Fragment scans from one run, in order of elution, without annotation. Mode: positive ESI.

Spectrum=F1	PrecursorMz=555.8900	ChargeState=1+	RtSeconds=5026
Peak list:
231.115 <7%>
269.218 <7%>
301.129 <16%>
316.372 <7%>
317.248 <6%>
347.304 <6%>
362.367 <6%>
367.369 <7%>
371.291 <41%>
383.413 <12%>
398.425 <8%>
409.458 <11%>
425.289 <11%>
437.212 <10%>
438.461 <8%>
467.498 <8%>
469.490 <8%>
470.331 <18%>
471.477 <34%>
479.808 <7%>
481.442 <6%>
495.470 <22%>
496.252 <11%>
498.558 <10%>
502.877 <7%>
509.542 <6%>
512.137 <9%>
518.275 <9%>
519.241 <6%>
520.691 <14%>
524.997 <8%>
537.716 <77%>
538.673 <100%>
539.579 <93%>
540.432 <8%>
547.838 <18%>

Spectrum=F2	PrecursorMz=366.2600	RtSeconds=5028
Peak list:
164.106 <15%>
221.226 <11%>
224.283 <16%>
227.248 <11%>
269.701 <13%>
275.192 <11%>
279.187 <43%>
281.297 <19%>
285.225 <14%>
292.363 <12%>
298.235 <11%>
306.283 <100%>
307.367 <37%>
308.299 <76%>
309.293 <68%>
310.387 <13%>
323.213 <23%>
325.297 <12%>
330.380 <64%>
338.177 <13%>

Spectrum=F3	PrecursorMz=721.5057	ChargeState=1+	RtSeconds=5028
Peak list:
184.073 <100%>
185.076 <6%>
595.336 <4%>

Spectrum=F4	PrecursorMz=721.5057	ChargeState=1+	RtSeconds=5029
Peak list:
184.238 <34%>
517.696 <8%>
533.693 <8%>
559.896 <6%>
575.716 <11%>
580.729 <13%>
595.512 <34%>
596.325 <7%>
597.757 <21%>
600.697 <7%>
603.471 <9%>
618.562 <15%>
623.836 <10%>
633.514 <9%>
634.982 <8%>
636.548 <27%>
637.243 <12%>
639.822 <7%>
650.050 <10%>
650.868 <9%>
659.238 <8%>
659.914 <9%>
661.086 <37%>
661.989 <40%>
662.853 <8%>
663.740 <16%>
664.697 <9%>
677.327 <11%>
678.969 <18%>
680.178 <7%>
686.996 <10%>
691.894 <7%>
692.979 <13%>
702.944 <16%>
703.768 <100%>
704.699 <19%>

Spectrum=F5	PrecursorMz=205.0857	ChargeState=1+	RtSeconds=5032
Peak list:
57.024 <8%>
107.065 <10%>
108.854 <4%>
113.003 <9%>
121.158 <16%>
123.117 <4%>
133.159 <12%>
134.963 <12%>
145.131 <20%>
148.158 <13%>
149.092 <100%>
150.040 <13%>
163.051 <91%>
169.187 <7%>
177.118 <23%>
186.125 <6%>

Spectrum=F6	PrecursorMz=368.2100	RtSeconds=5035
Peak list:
132.129 <100%>
252.082 <4%>
308.180 <9%>
309.386 <4%>
310.366 <7%>
323.944 <6%>
326.372 <3%>
350.428 <25%>
351.427 <10%>

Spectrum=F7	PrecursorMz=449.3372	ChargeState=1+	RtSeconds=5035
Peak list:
109.101 <53%>
112.926 <31%>
123.117 <100%>
193.150 <33%>
209.858 <29%>
226.784 <29%>
312.847 <34%>
446.376 <35%>

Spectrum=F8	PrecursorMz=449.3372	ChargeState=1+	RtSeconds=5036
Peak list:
142.173 <5%>
163.165 <3%>
289.281 <4%>
290.322 <4%>
291.335 <7%>
317.376 <3%>
319.398 <5%>
327.113 <3%>
350.426 <3%>
364.300 <14%>
367.443 <3%>
385.443 <3%>
387.717 <4%>
389.409 <23%>
391.443 <27%>
392.415 <5%>
408.361 <4%>
414.491 <4%>
420.232 <5%>
431.525 <100%>
432.483 <25%>
433.250 <10%>

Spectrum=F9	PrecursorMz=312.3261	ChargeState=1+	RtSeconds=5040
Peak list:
127.933 <8%>
133.115 <10%>
155.130 <18%>
200.232 <10%>
215.169 <11%>
227.120 <100%>
227.870 <24%>
234.217 <9%>
243.910 <10%>
250.305 <21%>
254.178 <29%>
255.171 <21%>
256.868 <8%>
261.797 <10%>
263.807 <7%>
269.294 <7%>
280.317 <10%>
284.284 <50%>
284.912 <25%>
293.263 <10%>
295.356 <22%>

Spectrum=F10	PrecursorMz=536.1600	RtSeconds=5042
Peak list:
149.045 <27%>
167.055 <11%>
221.084 <6%>
223.064 <7%>
239.094 <4%>
281.051 <39%>
299.062 <73%>
302.909 <7%>
320.919 <14%>
322.914 <7%>
341.018 <4%>
344.976 <8%>
358.843 <8%>
359.028 <11%>
392.850 <4%>
415.036 <39%>
417.857 <39%>
419.854 <3%>
433.851 <5%>
434.860 <8%>
451.862 <13%>
476.758 <5%>
476.870 <100%>
494.882 <4%>
503.107 <9%>

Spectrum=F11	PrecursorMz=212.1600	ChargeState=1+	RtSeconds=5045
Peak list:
74.080 <4%>
83.872 <4%>
100.092 <22%>
112.137 <5%>
126.123 <60%>
136.071 <8%>
140.160 <100%>
141.177 <12%>
151.998 <69%>
154.165 <94%>
170.156 <25%>
170.949 <4%>
178.203 <10%>

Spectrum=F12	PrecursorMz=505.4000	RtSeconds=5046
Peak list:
207.999 <5%>
231.267 <3%>
294.366 <3%>
295.985 <3%>
311.248 <8%>
331.397 <4%>
335.342 <3%>
336.282 <3%>
343.785 <4%>
385.322 <4%>
388.651 <4%>
393.454 <3%>
417.342 <12%>
420.182 <17%>
421.402 <17%>
423.474 <7%>
444.455 <4%>
445.455 <27%>
446.543 <4%>
447.533 <19%>
462.939 <12%>
463.671 <7%>
464.869 <6%>
469.800 <20%>
477.753 <6%>
487.653 <100%>
488.489 <30%>
489.337 <10%>
490.418 <6%>
497.105 <8%>

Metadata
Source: Homo sapiens
Mass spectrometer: LTQ Orbitrap Velos
Study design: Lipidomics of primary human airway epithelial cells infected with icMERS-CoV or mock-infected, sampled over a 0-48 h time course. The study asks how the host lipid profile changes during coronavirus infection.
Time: 36 h
Material: primary human airway epithelial cells
Treatment: icMERS-CoV infection
Method: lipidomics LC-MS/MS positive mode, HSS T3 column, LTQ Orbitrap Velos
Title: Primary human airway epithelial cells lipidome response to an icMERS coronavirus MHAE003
